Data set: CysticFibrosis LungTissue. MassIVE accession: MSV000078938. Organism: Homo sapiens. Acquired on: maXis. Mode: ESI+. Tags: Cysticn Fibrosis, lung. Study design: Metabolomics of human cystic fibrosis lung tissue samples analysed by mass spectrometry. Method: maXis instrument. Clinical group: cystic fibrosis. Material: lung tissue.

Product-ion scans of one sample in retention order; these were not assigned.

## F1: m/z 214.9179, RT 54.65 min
214.918: 34%
213.133: 6%
212.918: 10%
209.950: 5%
204.932: 15%
203.958: 6%
202.126: 7%
200.879: 9%
198.939: 7%
194.938: 5%
194.911: 6%
186.922: 27%
178.933: 5%
176.942: 15%
171.986: 6%
170.929: 17%
166.937: 9%
164.926: 12%
160.927: 9%
158.927: 73%
155.913: 8%
154.959: 5%
140.917: 100%
130.938: 5%
130.926: 7%
125.987: 14%
112.921: 18%
96.929: 5%

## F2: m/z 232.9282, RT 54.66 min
232.929: 32%
228.957: 5%
225.913: 5%
218.960: 4%
217.921: 4%
216.936: 4%
215.925: 10%
214.918: 100%
212.918: 7%
208.956: 5%
206.965: 5%
200.906: 4%
194.910: 13%
190.943: 12%
186.927: 14%
181.950: 4%
179.963: 4%
176.933: 5%
174.929: 4%
170.927: 14%
164.926: 7%
158.928: 36%
157.917: 5%
142.958: 4%
140.918: 38%
134.951: 4%
125.986: 14%
96.932: 6%

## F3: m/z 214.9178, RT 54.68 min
214.916: 54%
204.934: 11%
200.949: 18%
194.943: 10%
194.907: 14%
193.947: 13%
191.939: 10%
186.921: 26%
184.939: 16%
182.940: 12%
182.900: 10%
176.943: 24%
173.928: 11%
172.974: 12%
171.931: 11%
170.931: 17%
164.923: 19%
162.925: 28%
160.928: 11%
158.929: 100%
157.926: 13%
146.917: 14%
143.998: 11%
140.917: 77%
125.989: 16%
124.939: 10%
112.920: 21%
96.925: 11%

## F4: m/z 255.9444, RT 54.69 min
250.936: 10%
244.936: 9%
240.936: 11%
234.947: 22%
232.927: 43%
230.926: 14%
225.921: 7%
217.930: 10%
216.940: 16%
215.924: 7%
214.916: 100%
214.063: 6%
212.916: 36%
210.993: 6%
198.937: 11%
194.948: 7%
194.910: 11%
188.901: 10%
186.922: 12%
185.921: 13%
185.901: 17%
181.905: 9%
170.924: 15%
165.933: 7%
158.927: 47%
155.930: 7%
140.918: 36%
114.938: 7%

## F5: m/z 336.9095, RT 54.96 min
319.944: 19%
318.933: 11%
317.933: 26%
313.885: 8%
312.933: 10%
311.881: 8%
304.909: 8%
302.895: 13%
300.923: 16%
299.924: 14%
296.919: 12%
294.915: 57%
290.898: 15%
289.907: 8%
286.903: 8%
286.250: 9%
278.900: 15%
277.909: 10%
276.908: 100%
275.201: 9%
273.893: 9%
271.903: 11%
271.330: 8%
268.912: 8%
259.893: 12%
258.898: 41%
246.886: 9%
191.996: 8%

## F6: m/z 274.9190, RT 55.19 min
269.925: 5%
257.968: 10%
253.932: 5%
252.962: 19%
242.926: 12%
241.919: 5%
240.963: 5%
236.947: 7%
235.949: 12%
234.951: 93%
225.905: 5%
219.926: 5%
217.939: 18%
216.941: 78%
215.893: 5%
214.915: 8%
208.926: 6%
206.893: 5%
199.929: 14%
198.932: 100%
192.928: 5%
181.909: 5%
180.934: 5%
174.894: 5%
168.928: 8%
158.931: 8%
147.051: 5%
134.943: 8%

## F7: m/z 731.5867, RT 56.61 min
728.578: 8%
589.554: 5%
339.285: 5%
184.073: 100%
125.000: 5%
49.003: 6%

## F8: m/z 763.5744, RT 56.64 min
761.585: 21%
760.705: 7%
760.579: 46%
759.574: 23%
667.255: 5%
627.540: 4%
185.078: 28%
184.131: 4%
184.073: 100%
124.999: 5%
120.968: 6%

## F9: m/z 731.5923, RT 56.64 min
728.523: 8%
185.079: 7%
184.075: 100%

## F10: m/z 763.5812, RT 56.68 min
761.580: 24%
760.585: 41%
759.567: 21%
708.153: 5%
625.558: 3%
186.150: 4%
186.074: 7%
185.075: 21%
184.074: 100%
124.997: 6%
120.963: 4%

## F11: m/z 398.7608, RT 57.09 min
398.760: 33%
378.468: 4%
369.881: 4%
352.364: 4%
351.898: 4%
343.198: 3%
339.226: 30%
338.207: 17%
337.203: 57%
331.219: 15%
321.209: 24%
320.199: 29%
319.195: 100%
314.208: 10%
313.207: 8%
296.207: 5%
295.194: 22%
293.181: 4%
240.040: 4%
236.917: 4%
184.074: 8%
181.028: 8%
180.959: 4%
167.034: 4%
166.062: 6%
163.014: 23%
162.942: 4%
124.999: 17%

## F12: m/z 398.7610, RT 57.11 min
398.763: 37%
378.757: 9%
368.863: 5%
357.682: 5%
357.230: 8%
355.210: 5%
341.193: 5%
340.224: 5%
339.219: 22%
338.204: 16%
337.205: 64%
332.214: 5%
331.218: 9%
323.219: 7%
323.190: 6%
322.206: 5%
321.207: 22%
320.201: 25%
319.194: 100%
314.204: 9%
313.203: 41%
311.193: 6%
295.192: 20%
184.075: 5%
166.062: 5%
163.015: 21%
162.945: 16%
124.998: 10%

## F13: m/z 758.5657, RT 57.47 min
758.566: 14%
185.076: 5%
184.074: 100%
